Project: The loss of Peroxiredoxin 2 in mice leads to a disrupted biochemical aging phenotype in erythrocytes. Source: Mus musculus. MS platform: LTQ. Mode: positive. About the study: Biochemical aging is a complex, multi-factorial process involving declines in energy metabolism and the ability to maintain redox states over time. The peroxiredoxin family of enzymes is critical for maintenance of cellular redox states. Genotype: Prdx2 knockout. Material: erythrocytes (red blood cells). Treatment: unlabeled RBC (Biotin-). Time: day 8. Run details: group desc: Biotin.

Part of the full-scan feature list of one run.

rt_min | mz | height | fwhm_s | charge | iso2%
6.15 | 722.5 | 2.1e4 | 8 | - | -
6.15 | 449.4 | 2.1e4 | 14 | - | -
6.15 | 284.3 | 1.9e4 | 9 | - | -
6.15 | 888.7 | 1.8e4 | 5 | - | -
6.15 | 614.1 | 1.6e4 | 3 | - | -
6.15 | 871.7 | 1.6e4 | 3 | - | -
6.15 | 694.7 | 1.4e4 | 5 | - | -
6.15 | 143.2 | 1.3e4 | 5 | - | -
6.15 | 141.2 | 9.3e3 | 5 | - | -
6.15 | 138.2 | 8.5e3 | 2 | - | -
6.15 | 811.9 | 6.6e4 | 4 | - | -
6.15 | 433.9 | 6.3e4 | 3 | - | -
6.15 | 467.0 | 4.3e4 | 2 | - | -
6.15 | 268.2 | 3.9e4 | 5 | - | -
6.15 | 240.1 | 3.8e4 | 10 | - | -
6.15 | 427.1 | 3.6e4 | 9 | - | -
6.15 | 570.1 | 3.2e4 | 9 | - | -
6.15 | 843.3 | 3.0e4 | 2 | - | -
6.15 | 320.0 | 2.9e4 | 2 | - | -
6.15 | 542.3 | 2.6e4 | 5 | - | -
6.15 | 905.4 | 2.6e4 | 2 | - | -
6.15 | 852.5 | 2.2e4 | 4 | - | -
6.15 | 733.3 | 2.1e4 | 6 | - | -
6.15 | 242.1 | 1.9e4 | 2 | - | -
6.15 | 758.3 | 1.8e4 | 3 | - | -
6.15 | 647.2 | 1.7e4 | 3 | - | -
6.15 | 878.9 | 1.7e4 | 3 | - | -
6.15 | 568.1 | 1.5e4 | 9 | - | -
6.15 | 710.5 | 1.5e4 | 3 | - | -
6.15 | 461.5 | 1.4e4 | 2 | - | -
6.15 | 442.6 | 1.4e4 | 3 | - | -
6.15 | 566.2 | 1.4e4 | 2 | - | -
6.16 | 802.8 | 6.5e4 | 5 | - | -
6.16 | 704.9 | 3.5e4 | 3 | - | -
6.16 | 510.0 | 3.5e4 | 6 | - | -
6.16 | 299.2 | 3.0e4 | 2 | - | -
6.16 | 246.1 | 2.6e4 | 7 | - | -
6.16 | 227.1 | 2.6e4 | 6 | - | -
6.16 | 626.9 | 2.5e4 | 5 | - | -
6.16 | 661.4 | 2.3e4 | 6 | - | -
6.16 | 489.4 | 2.3e4 | 2 | - | -
6.16 | 886.3 | 2.2e4 | 4 | - | -
6.16 | 231.2 | 2.0e4 | 4 | - | -
6.16 | 900.5 | 2.0e4 | 4 | - | -
6.16 | 507.8 | 2.0e4 | 2 | - | -
6.16 | 386.3 | 1.9e4 | 6 | - | -
6.16 | 264.1 | 1.9e4 | 7 | - | -
6.16 | 237.1 | 1.7e4 | 3 | - | -
6.16 | 846.5 | 1.7e4 | 6 | - | -
6.16 | 267.1 | 1.6e4 | 7 | - | -
6.16 | 274.2 | 1.5e4 | 3 | - | -
6.16 | 316.2 | 1.4e4 | 2 | - | -
6.16 | 617.9 | 1.3e4 | 4 | - | -
6.17 | 807.4 | 6.9e4 | 4 | - | -
6.17 | 593.4 | 6.0e4 | 3 | - | -
6.17 | 571.4 | 4.8e4 | 3 | - | -
6.17 | 218.3 | 3.7e4 | 5 | - | -
6.17 | 313.3 | 3.4e4 | 3 | - | -
6.17 | 400.3 | 3.1e4 | 6 | - | -
6.17 | 929.6 | 3.1e4 | 3 | - | -
6.17 | 496.3 | 3.0e4 | 8 | - | -
6.17 | 901.3 | 2.9e4 | 3 | - | -
6.17 | 415.3 | 2.9e4 | 5 | - | -
6.17 | 403.4 | 2.9e4 | 6 | - | -
6.17 | 345.2 | 2.8e4 | 10 | - | -
6.17 | 815.9 | 2.7e4 | 4 | - | -
6.17 | 890.2 | 2.6e4 | 3 | 1 | -
6.17 | 719.6 | 2.6e4 | 12 | - | -
6.17 | 540.4 | 2.2e4 | 4 | - | -
6.17 | 481.5 | 1.8e4 | 8 | - | -
6.17 | 674.6 | 1.7e4 | 4 | - | -
6.17 | 466.1 | 1.7e4 | 3 | - | -
6.17 | 600.2 | 1.6e4 | 11 | - | -
6.17 | 291.2 | 1.6e4 | 5 | - | -
6.17 | 555.6 | 1.5e4 | 3 | - | -
6.17 | 596.6 | 1.5e4 | 3 | - | -
6.17 | 664.3 | 1.5e4 | 11 | - | -
6.17 | 595.8 | 1.3e4 | 2 | - | -
6.17 | 928.5 | 1.3e4 | 3 | - | -
6.17 | 349.1 | 1.3e4 | 7 | - | -
6.17 | 249.1 | 1.2e4 | 6 | - | -
6.17 | 499.2 | 1.2e4 | 4 | - | -
6.17 | 474.1 | 1.1e4 | 4 | - | -
6.17 | 591.4 | 1.1e4 | 4 | - | -
6.17 | 766.3 | 6.4e4 | 4 | 1 | -
6.17 | 302.9 | 5.1e4 | 6 | - | -
6.17 | 306.3 | 4.3e4 | 7 | - | -
6.17 | 406.4 | 4.1e4 | 4 | - | -
6.17 | 572.1 | 3.8e4 | 2 | - | -
6.17 | 308.1 | 3.2e4 | 15 | - | -
6.17 | 235.1 | 2.7e4 | 7 | - | -
6.17 | 850.5 | 2.4e4 | 3 | - | -
6.17 | 404.4 | 2.4e4 | 7 | - | -
6.17 | 842.2 | 2.3e4 | 7 | - | -
6.17 | 530.3 | 2.2e4 | 6 | - | -
6.17 | 524.0 | 2.0e4 | 7 | - | -
6.17 | 451.0 | 1.7e4 | 5 | - | -
6.17 | 728.4 | 1.6e4 | 2 | - | -
6.17 | 964.2 | 1.5e4 | 4 | - | -
6.17 | 893.4 | 1.5e4 | 6 | - | -
